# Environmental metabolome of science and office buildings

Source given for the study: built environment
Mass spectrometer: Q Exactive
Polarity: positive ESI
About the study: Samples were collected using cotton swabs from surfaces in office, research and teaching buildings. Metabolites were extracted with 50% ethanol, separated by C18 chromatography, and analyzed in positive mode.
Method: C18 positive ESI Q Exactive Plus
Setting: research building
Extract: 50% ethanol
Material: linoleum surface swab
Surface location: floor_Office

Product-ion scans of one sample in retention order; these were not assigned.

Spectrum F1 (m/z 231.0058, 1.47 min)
Strong (> 25 %): 231.006. Weak (≤ 25 %): 167.107, 95.085, 99.044, 97.064, 95.049, 195.101, 83.085, 153.091, 177.091, 71.049, 85.065, 81.070, 111.044, 171.065, 135.080, 93.070, 173.096, 129.054, 149.096, 121.100, 212.165, 107.086, 161.096, 57.070, 179.107, 213.110, 111.080, 67.054, 113.059, 212.127, 167.950, 149.132, 123.080, 213.074, 69.070.

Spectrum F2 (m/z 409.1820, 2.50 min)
Strong (> 25 %): 409.181, 391.193. Weak (≤ 25 %): 278.161, 392.197.

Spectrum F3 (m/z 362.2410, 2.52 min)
Strong (> 25 %): 362.241. Weak (≤ 25 %): 305.157.

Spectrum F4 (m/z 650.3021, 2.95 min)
Strong (> 25 %): 525.288. Weak (≤ 25 %): 526.291, 569.313, 570.316.

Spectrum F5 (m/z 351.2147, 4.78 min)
Strong (> 25 %): 351.214. Weak (≤ 25 %): 333.205, 99.044, 319.096, 123.080, 95.085, 109.065, 101.060, 121.101, 107.085, 71.049, 85.065, 315.195, 133.101, 93.070, 81.070, 125.096, 119.085, 291.101, 111.080, 333.168, 99.080, 109.101, 149.096, 153.091, 135.117, 167.107, 161.059, 163.111, 137.060, 121.065, 105.070, 187.076, 137.096, 57.070, 205.122.

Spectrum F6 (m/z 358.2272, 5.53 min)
Strong (> 25 %): 358.227. Weak (≤ 25 %): 202.216, 71.049, 342.195, 83.085, 343.202, 186.221, 95.085, 81.070, 58.065, 97.065, 155.143.

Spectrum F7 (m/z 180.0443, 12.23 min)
Strong (> 25 %): 116.972, 56.965, 139.988, 97.991, 113.964, 116.002. Weak (≤ 25 %): 111.968, 131.974, 139.018, 154.990, 129.979, 72.937, 139.964, 98.961, 157.974, 148.962, 152.995, 70.942, 134.012, 171.977.
